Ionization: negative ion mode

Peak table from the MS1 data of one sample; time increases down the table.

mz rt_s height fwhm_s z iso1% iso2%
868.933 106 1.2e1 8 - - -
1198.029 106 1.1e1 4 - - -
779.068 106 6.5e1 4 - - -
819.020 106 6.2e1 5 - - -
697.114 106 5.5e1 3 - - -
290.981 106 4.7e1 4 - - -
538.913 106 4.6e1 5 - - -
210.006 106 4.4e1 2 - - -
1223.029 106 3.5e1 4 - - -
486.955 106 2.7e1 4 - - -
1205.071 106 1.7e1 3 - - -
721.042 106 1.6e1 4 - - -
823.148 106 1.3e1 4 - - -
1051.128 106 1.2e1 4 - - -
1086.135 106 1.0e1 2 - - -
137.005 107 4.0e1 11 - - -
452.034 107 3.4e1 5 - - -
640.912 107 1.1e1 3 - - -
343.905 107 1.1e1 3 - - -
1434.336 108 7.7e0 4 - - -
356.132 108 3.1e1 3 - - -
101.023 108 9.0e0 4 - - -
1045.299 110 5.5e1 4 - - -
128.032 110 3.1e1 7 - - -
188.056 110 3.0e1 2 - - -
102.052 110 1.1e1 3 - - -
144.062 110 9.9e0 3 - - -
128.035 110 3.9e1 6 - - -
272.086 110 1.4e1 5 - - -
1207.375 110 1.1e1 4 - - -
312.103 111 5.0e1 3 - - -
172.061 111 1.7e1 5 - - -
452.054 111 1.7e1 5 - - -
331.953 112 1.3e1 3 - - -
267.057 112 1.0e1 3 - - -
352.013 112 2.4e1 5 - - -
309.114 112 2.1e1 3 - - -
120.996 112 2.1e1 5 - - -
352.004 113 3.0e1 4 - - -
163.036 114 2.0e1 4 - - -
